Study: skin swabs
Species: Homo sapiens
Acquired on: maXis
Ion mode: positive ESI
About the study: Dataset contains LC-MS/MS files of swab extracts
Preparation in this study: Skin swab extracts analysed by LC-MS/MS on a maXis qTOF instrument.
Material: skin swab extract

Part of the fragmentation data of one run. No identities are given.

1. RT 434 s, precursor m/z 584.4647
584.472 <100>, 371.227 <69>, 133.084 <19>, 177.110 <13>, 372.230 <13>, 567.455 <8>, 501.379 <6>, 502.380 <4>, 221.136 <4>, 89.056 <3>

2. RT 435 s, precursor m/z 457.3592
457.363 <100>, 439.354 <75>, 440.358 <23>, 235.165 <17>, 201.163 <15>, 249.178 <14>, 147.098 <13>, 203.178 <12>, 135.116 <11>, 161.132 <10>

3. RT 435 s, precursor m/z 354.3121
354.317 <100>, 331.302 <72>, 313.293 <21>, 314.289 <21>, 114.080 <20>, 295.280 <17>, 188.079 <17>, 99.061 <14>, 100.057 <14>, 95.091 <14>

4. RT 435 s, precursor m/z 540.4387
327.200 <100>, 133.085 <52>, 523.420 <17>, 177.110 <17>, 497.361 <12>, 328.205 <12>, 283.176 <9>, 103.075 <8>, 89.058 <8>, 498.370 <6>

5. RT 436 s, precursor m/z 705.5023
705.512 <100>, 171.170 <2>, 647.341 <2>, 603.446 <1>, 703.497 <1>, 257.132 <1>, 103.082 <1>, 627.777 <1>, 497.361 <1>, 703.392 <1>

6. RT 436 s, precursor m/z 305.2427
305.245 <100>, 259.243 <34>, 109.099 <20>, 270.227 <18>, 245.222 <14>, 209.153 <11>, 260.240 <10>, 177.161 <10>, 287.245 <10>, 121.097 <9>

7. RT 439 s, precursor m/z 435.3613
239.152 <100>, 240.151 <31>, 133.082 <27>, 239.203 <19>, 145.106 <18>, 177.111 <16>, 219.172 <15>, 281.186 <15>, 134.090 <14>, 89.060 <13>

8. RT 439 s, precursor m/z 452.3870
239.148 <100>, 435.368 <13>, 436.365 <13>, 133.084 <11>, 177.109 <9>, 81.065 <8>, 437.329 <8>, 131.122 <7>, 179.183 <7>, 450.324 <7>

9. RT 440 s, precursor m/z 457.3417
135.116 <100>, 422.345 <66>, 160.120 <64>, 147.099 <61>, 249.180 <52>, 455.298 <52>, 131.109 <51>, 395.122 <51>, 105.087 <49>, 159.115 <49>

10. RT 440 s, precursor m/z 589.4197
589.420 <100>, 587.419 <11>, 290.179 <8>, 131.104 <8>, 201.129 <8>, 259.246 <8>, 171.120 <7>, 338.733 <7>, 207.119 <7>, 290.083 <7>

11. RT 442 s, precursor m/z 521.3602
273.244 <100>, 519.330 <85>, 177.112 <68>, 308.225 <52>, 431.249 <49>, 243.176 <49>, 205.142 <46>, 161.115 <41>, 147.097 <37>, 87.080 <37>

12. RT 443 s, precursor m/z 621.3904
621.398 <100>, 619.384 <6>, 618.531 <6>, 228.121 <5>, 99.082 <4>, 619.554 <4>, 89.057 <4>, 433.236 <4>, 601.535 <3>, 435.305 <3>
